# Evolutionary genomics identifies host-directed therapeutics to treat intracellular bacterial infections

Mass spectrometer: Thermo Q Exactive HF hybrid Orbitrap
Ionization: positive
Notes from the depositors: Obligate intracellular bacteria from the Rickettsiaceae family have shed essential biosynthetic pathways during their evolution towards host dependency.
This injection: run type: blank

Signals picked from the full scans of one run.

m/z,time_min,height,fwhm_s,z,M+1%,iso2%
93.0738,9.69,1.1e6,5,1,5,-
61.0398,9.69,8.4e5,13,-,-,-
196.1554,9.69,1.4e5,6,-,-,-
74.0964,9.70,1.3e6,6,-,-,-
214.0286,9.70,1.6e5,5,-,-,-
105.0447,9.70,1.2e5,5,-,-,-
184.0580,9.70,1.2e5,27,-,-,-
214.0702,9.70,2.2e5,11,-,-,-
214.1120,9.70,1.4e5,8,-,-,-
444.0313,9.70,9.3e4,16,-,-,-
399.1444,9.71,1.5e5,4,-,-,-
272.8621,9.71,7.5e4,11,-,-,-
143.9590,9.74,1.4e5,13,-,-,-
214.1152,9.74,1.2e5,5,-,-,-
197.1671,9.74,9.9e4,7,-,-,-
196.1175,9.74,8.7e4,3,-,-,-
842.1168,9.75,2.3e5,3,-,-,-
841.8671,9.75,1.7e5,5,-,-,-
141.9833,9.75,1.3e5,9,-,-,-
220.8911,9.75,7.7e4,14,-,-,-
88.0757,9.75,8.4e5,4,-,-,-
139.9878,9.75,3.1e5,12,-,-,-
140.9958,9.75,1.7e5,13,-,-,-
196.1555,9.75,1.0e5,6,-,-,-
450.0183,9.75,8.4e4,23,-,-,-
114.0913,9.76,9.6e5,4,-,-,-
184.9854,9.76,8.3e5,9,-,-,-
186.9809,9.76,3.5e5,14,-,-,-
91.0542,9.76,1.8e5,8,-,-,-
238.9520,9.76,1.4e5,8,-,-,-
212.0428,9.76,1.2e5,12,-,-,-
197.1673,9.77,1.0e5,6,-,-,-
842.2000,9.78,9.2e4,5,-,-,-
61.0398,9.79,8.2e5,7,-,-,-
181.9881,9.79,2.0e5,26,-,-,-
841.7839,9.79,1.9e5,4,-,-,-
841.6155,9.79,1.6e5,3,-,-,-
196.1867,9.79,8.2e4,4,-,-,-
102.0549,9.79,1.6e5,9,-,-,-
233.9597,9.79,7.5e4,17,-,-,-
64.0159,9.80,2.8e5,26,-,-,-
425.0439,9.81,7.5e4,7,-,-,-
231.1296,9.81,1.0e5,6,-,-,-
114.0913,9.83,9.3e5,4,-,-,-
292.9817,9.84,1.7e5,4,-,-,-
298.1870,9.84,1.3e5,6,-,-,-
429.0395,9.84,8.3e4,18,-,-,-
95.0491,9.84,9.2e5,7,-,-,-
77.0390,9.84,5.5e5,17,-,-,-
314.9640,9.84,2.2e5,4,-,-,-
715.8580,9.84,9.5e4,3,-,-,-
176.9948,9.84,8.8e4,3,-,-,-
196.1197,9.84,7.6e4,16,-,-,-
310.0084,9.85,7.4e5,4,-,-,-
102.0913,9.85,1.7e5,81,-,-,-
215.1049,9.86,7.8e4,8,-,-,-
841.5336,9.86,1.3e5,2,-,-,-
841.7831,9.87,1.9e5,6,-,-,-
510.3228,9.87,1.2e5,4,-,-,-
197.1673,9.87,1.2e5,5,-,-,-
510.5233,9.87,9.4e4,9,-,-,-
140.9617,9.88,1.2e5,16,-,-,-
510.7240,9.88,8.5e4,7,-,-,-
507.7205,9.88,8.5e4,6,-,-,-
74.0964,9.89,1.2e6,17,-,-,-
234.9563,9.89,4.7e5,24,-,-,-
313.8885,9.89,1.4e5,23,-,-,-
841.8666,9.90,2.2e5,5,-,-,-
841.6170,9.90,2.1e5,5,-,-,-
261.9173,9.90,1.3e5,17,-,-,-
630.6439,9.90,1.2e5,7,2,104,-
172.9563,9.90,9.4e4,9,-,-,-
309.2270,9.90,7.5e4,11,-,-,-
504.7166,9.91,3.5e5,6,-,-,-
214.1086,9.91,3.1e5,7,-,-,-
88.0757,9.91,8.5e5,17,-,-,-
504.9174,9.91,4.7e5,4,-,-,-
505.1182,9.91,4.2e5,4,-,-,-
505.3185,9.91,2.5e5,3,-,-,-
91.0542,9.91,1.7e5,5,-,-,-
842.0339,9.91,1.6e5,5,-,-,-
842.2028,9.91,1.4e5,5,-,-,-
630.8948,9.91,1.3e5,4,2,56,-
95.0491,9.93,1.1e6,5,-,-,-
842.2838,9.93,1.2e5,4,-,-,-
841.7003,9.94,2.9e5,3,-,-,-
193.9297,9.94,2.1e5,23,-,-,-
231.1297,9.94,9.6e4,6,-,-,-
61.0398,9.95,9.4e5,9,-,-,-
77.0390,9.96,6.0e5,17,1,6,-
142.0037,9.96,1.6e5,20,-,-,-
214.0634,9.96,1.0e5,2,-,-,-
322.9924,9.96,9.4e4,12,-,-,-
233.1217,9.96,9.3e4,13,-,-,-
196.1847,9.96,8.3e4,5,-,-,-
214.1485,9.97,2.9e5,4,-,-,-
231.1025,9.97,9.6e4,11,-,-,-
365.8645,9.97,8.1e4,3,-,-,-
93.0738,9.98,9.0e5,2,-,-,-
308.9141,9.98,1.8e5,3,-,-,-
